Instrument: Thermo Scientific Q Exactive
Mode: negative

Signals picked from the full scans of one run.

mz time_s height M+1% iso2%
87.045 618 1.9e5 - -
123.963 619 7.2e5 - -
283.078 622 2.0e5 14 -
123.964 622 4.5e5 - -
73.029 623 5.0e5 - -
128.035 623 3.1e5 - -
101.061 623 3.0e5 - -
124.051 625 6.3e5 - -
130.039 627 6.9e5 - -
149.047 627 4.1e5 - -
230.046 627 1.6e5 - -
140.035 627 1.3e5 - -
130.040 629 5.6e5 - -
124.051 629 5.4e5 - -
124.984 631 1.5e5 - -
124.051 633 4.8e5 - -
130.135 634 4.0e5 - -
179.991 634 1.2e5 - -
130.040 634 3.7e5 7 -
87.020 635 1.8e5 - -
130.134 636 3.5e5 - -
130.039 637 3.3e5 - -
180.145 638 1.2e5 - -
124.052 639 3.8e5 - -
179.988 640 1.3e5 - -
130.135 642 2.0e5 - -
123.963 643 3.6e5 - -
124.052 645 3.0e5 - -
130.041 645 2.0e5 - -
123.964 646 2.7e5 - -
278.160 646 1.2e5 13 -
140.962 648 1.1e5 - -
241.086 649 1.4e5 - -
102.056 650 1.4e5 - -
297.145 650 1.3e5 16 -
152.048 650 1.2e5 - -
177.096 651 1.6e5 - -
180.145 652 1.2e5 - -
116.031 653 1.4e5 - -
141.070 653 1.2e5 - -
116.112 654 1.3e5 - -
123.963 654 2.9e5 - -
130.039 654 1.4e5 - -
537.664 656 1.3e5 - -
116.111 658 2.2e5 - -
116.031 659 2.4e5 - -
179.989 659 1.6e5 - -
140.963 659 1.3e5 - -
180.143 660 1.6e5 - -
141.069 660 1.3e5 - -
209.949 661 2.1e5 - -
105.989 663 9.1e5 - -
514.672 664 1.1e5 - -
116.032 664 2.6e5 - -
180.145 665 1.8e5 - -
238.025 665 1.2e5 - -
119.947 666 1.7e5 - -
141.069 666 1.3e5 - -
163.040 667 2.2e5 - -
525.664 667 2.8e5 - -
116.111 668 3.1e5 - -
130.135 668 1.1e5 - -
526.166 669 1.4e5 16 -
140.964 669 1.4e5 - -
119.050 670 1.5e5 - -
327.063 672 2.1e5 - -
93.034 672 1.4e5 - -
116.111 674 3.9e5 - -
124.052 674 2.6e5 - -
180.144 674 1.8e5 - -
116.031 676 4.0e5 10 -
123.963 676 2.6e5 - -
262.069 676 3.1e5 11 -
524.656 676 2.1e5 - -
116.111 677 4.3e5 - -
124.051 677 2.8e5 - -
180.143 677 1.7e5 - -
235.953 677 1.7e5 - -
141.070 677 1.5e5 - -
183.004 678 1.6e5 - -
222.015 678 1.4e5 - -
140.963 679 1.5e5 - -
179.990 679 1.7e5 - -
501.664 679 1.6e5 16 -
225.015 679 4.6e5 - -
116.032 679 4.5e5 - -
123.963 680 2.9e5 - -
172.957 680 1.5e5 - -
368.095 681 3.7e5 8 -
403.095 681 3.6e5 7 39
184.032 681 1.7e5 - -
279.057 681 1.6e5 - -
252.038 681 1.1e5 - -
341.076 681 5.2e5 - -
124.984 681 3.7e5 - -
316.054 682 1.4e5 - -
116.111 682 4.6e5 - -
124.051 682 3.2e5 - -
492.133 682 1.8e5 13 14
343.073 682 1.8e5 - -
180.144 682 1.4e5 - -
430.114 683 4.1e5 8 10
210.999 683 2.1e5 - -
314.057 683 2.1e5 - -
187.003 683 2.0e5 - -
116.031 683 4.2e5 - -
123.962 683 3.1e5 - -
179.988 683 1.3e5 - -
141.071 684 1.4e5 - -
140.964 684 1.5e5 - -
116.033 684 3.3e5 - -
179.988 685 1.2e5 - -
140.963 686 1.6e5 - -
116.031 686 5.1e5 - -
123.963 686 3.1e5 - -
116.111 687 5.2e5 - -
418.000 689 1.3e5 - -
140.964 690 1.6e5 - -
223.019 691 1.2e5 - -
142.020 692 5.6e5 - -
116.112 692 5.6e5 - -
283.028 692 1.4e5 - -
156.990 692 7.5e5 - -
203.023 692 8.1e5 7 -
127.001 692 1.3e5 - -
116.033 693 4.7e5 - -
116.111 694 6.2e5 - -
352.121 694 3.9e5 - -
258.083 694 2.8e5 - -
279.192 694 1.2e5 - -
202.026 695 6.3e5 - -
290.102 695 2.4e5 11 -
198.074 695 6.9e5 9 -
123.962 695 4.3e5 - -
217.003 696 8.7e5 8 -
140.963 696 1.7e5 - -
143.021 696 1.2e5 - -
129.055 697 2.9e5 - -
322.069 697 1.1e5 - -
141.071 697 1.6e5 - -
94.972 697 1.2e5 - -
314.118 698 2.9e5 - -
384.087 698 1.6e5 - -
83.025 698 6.3e5 - -
119.035 698 2.5e5 - -
111.020 698 2.3e5 - -
145.025 698 1.7e5 - -
146.045 698 9.5e5 8 -
124.050 698 7.2e5 - -
196.061 698 5.0e5 12 -
115.040 698 4.8e5 - -
350.109 698 3.4e5 - -
266.019 698 1.9e5 - -
123.961 699 6.3e5 - -
423.174 699 4.0e5 16 11
116.035 699 3.6e5 - -
126.019 699 1.6e5 - -
199.055 699 1.4e5 - -
158.020 699 1.5e5 - -
185.022 699 1.3e5 - -
485.633 699 1.1e5 - -
144.030 699 3.5e5 - -
148.007 699 2.0e5 - -
261.028 700 2.3e5 - -
196.072 700 2.3e5 - -
338.047 700 4.2e5 - -
221.066 700 4.0e5 - -
462.058 700 2.8e5 18 -
105.019 700 2.2e5 - -
362.106 701 7.0e5 13 10
101.024 701 2.7e5 - -
312.086 701 1.5e5 - -
341.113 701 2.1e5 - -
108.029 701 1.7e5 - -
356.113 701 1.2e5 - -
499.050 701 7.6e5 12 20
206.010 701 5.0e5 - -
199.969 701 4.4e5 - -
106.981 701 4.2e5 - -
173.093 701 2.3e5 - -
749.080 701 2.0e5 23 -
374.036 701 1.5e5 - -
874.093 701 1.4e5 - -
279.094 701 1.1e5 - -
81.045 701 1.1e5 - -
125.004 702 6.1e5 - -
624.065 702 3.4e5 - -
183.974 702 1.5e5 - -
263.068 702 1.3e5 - -
112.040 702 1.7e5 - -
81.953 702 3.0e5 - -
111.020 702 2.3e5 - -
125.013 702 1.5e5 - -
136.051 703 4.4e5 - -
150.023 703 2.3e5 - -
357.108 703 1.9e5 - -
309.109 703 1.9e5 - -
185.154 704 1.5e5 - -
143.071 704 1.4e5 - -
117.069 704 3.8e5 4 -
